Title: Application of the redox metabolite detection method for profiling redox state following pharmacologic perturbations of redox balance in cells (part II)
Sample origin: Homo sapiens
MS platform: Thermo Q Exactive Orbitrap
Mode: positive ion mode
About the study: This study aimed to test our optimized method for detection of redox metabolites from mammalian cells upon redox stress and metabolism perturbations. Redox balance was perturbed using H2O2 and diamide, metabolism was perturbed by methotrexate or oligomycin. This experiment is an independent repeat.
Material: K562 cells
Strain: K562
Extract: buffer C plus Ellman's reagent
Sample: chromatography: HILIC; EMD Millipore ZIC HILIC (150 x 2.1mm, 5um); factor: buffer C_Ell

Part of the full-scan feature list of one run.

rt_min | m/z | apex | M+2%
10.91 | 726.011 | 9.4e4 | -
10.91 | 567.969 | 8.6e4 | -
10.91 | 664.114 | 6.4e4 | -
10.91 | 734.059 | 6.3e4 | -
10.91 | 131.162 | 5.0e4 | -
10.95 | 627.948 | 7.9e5 | 17
10.95 | 508.041 | 2.3e5 | -
10.95 | 508.033 | 1.7e5 | -
10.95 | 553.060 | 1.7e5 | -
10.95 | 336.104 | 1.1e5 | -
10.95 | 914.005 | 1.0e5 | -
10.95 | 184.140 | 8.3e4 | -
10.95 | 577.103 | 8.1e4 | -
10.95 | 559.157 | 6.2e4 | -
10.95 | 347.167 | 5.9e4 | -
10.95 | 290.122 | 5.2e4 | -
10.98 | 573.119 | 6.7e5 | -
10.98 | 344.084 | 3.6e5 | -
10.98 | 816.032 | 3.5e5 | -
10.98 | 269.053 | 3.5e5 | -
10.98 | 546.999 | 2.5e5 | -
10.98 | 251.042 | 2.0e5 | -
10.98 | 97.991 | 1.9e5 | -
10.98 | 153.066 | 1.9e5 | -
10.98 | 212.086 | 1.8e5 | -
10.98 | 643.925 | 1.7e5 | -
10.98 | 551.952 | 9.6e4 | -
10.98 | 595.102 | 9.2e4 | -
10.98 | 177.957 | 8.7e4 | -
10.98 | 491.089 | 7.6e4 | -
10.98 | 117.066 | 7.4e4 | -
10.98 | 400.243 | 5.5e4 | -
10.98 | 560.924 | 5.0e4 | -
11.02 | 359.084 | 3.8e5 | -
11.02 | 545.949 | 3.2e5 | -
11.02 | 228.195 | 1.8e5 | -
11.02 | 586.975 | 1.8e5 | -
11.02 | 212.084 | 1.5e5 | -
11.02 | 171.076 | 1.4e5 | -
11.02 | 537.165 | 1.1e5 | -
11.02 | 832.004 | 9.9e4 | -
11.02 | 419.036 | 9.7e4 | -
11.02 | 139.018 | 8.5e4 | -
11.02 | 576.409 | 7.0e4 | -
11.02 | 186.016 | 6.0e4 | -
11.02 | 151.111 | 5.8e4 | -
11.06 | 853.116 | 4.1e5 | -
11.06 | 97.028 | 3.0e5 | -
11.06 | 286.079 | 2.0e5 | -
11.06 | 383.217 | 6.4e4 | -
11.06 | 137.059 | 5.8e4 | -
11.09 | 176.037 | 5.0e5 | -
11.09 | 912.003 | 3.6e5 | -
11.09 | 298.114 | 2.7e5 | -
11.09 | 691.065 | 2.4e5 | -
11.09 | 178.950 | 1.9e5 | -
11.09 | 274.014 | 1.7e5 | -
11.09 | 875.098 | 1.3e5 | -
11.09 | 307.032 | 1.2e5 | -
11.09 | 356.084 | 1.1e5 | -
11.09 | 292.981 | 9.4e4 | -
11.09 | 426.090 | 8.2e4 | -
11.09 | 737.992 | 7.1e4 | -
11.09 | 251.185 | 6.6e4 | -
11.09 | 120.055 | 5.9e4 | -
11.09 | 753.969 | 5.7e4 | -
11.09 | 150.027 | 4.8e4 | -
11.13 | 567.061 | 4.7e5 | -
11.13 | 809.010 | 3.3e5 | -
11.13 | 226.055 | 3.1e5 | -
11.13 | 426.990 | 2.6e5 | -
11.13 | 274.971 | 1.1e5 | -
11.13 | 319.113 | 1.1e5 | -
11.13 | 325.142 | 1.0e5 | -
11.13 | 358.233 | 9.4e4 | -
11.13 | 172.152 | 8.4e4 | -
11.13 | 215.094 | 8.3e4 | -
11.13 | 502.986 | 8.3e4 | -
11.13 | 278.202 | 6.5e4 | -
11.13 | 198.127 | 6.2e4 | -
11.13 | 612.118 | 5.9e4 | -
11.13 | 933.977 | 5.4e4 | -
11.13 | 125.036 | 5.3e4 | -
11.16 | 589.043 | 8.7e5 | -
11.16 | 191.066 | 7.8e5 | -
11.16 | 188.175 | 7.3e5 | -
11.16 | 195.977 | 2.6e5 | -
11.16 | 184.065 | 2.1e5 | -
11.16 | 611.025 | 2.0e5 | -
11.16 | 420.318 | 1.5e5 | -
11.16 | 254.086 | 1.1e5 | -
11.16 | 136.021 | 1.1e5 | -
11.16 | 309.165 | 6.0e4 | -
11.16 | 223.063 | 5.5e4 | -
11.16 | 253.102 | 5.4e4 | -
11.16 | 366.115 | 5.4e4 | -
11.16 | 258.073 | 5.4e4 | -
11.16 | 415.210 | 5.1e4 | -
11.16 | 173.055 | 4.7e4 | -
11.20 | 303.047 | 9.5e5 | -
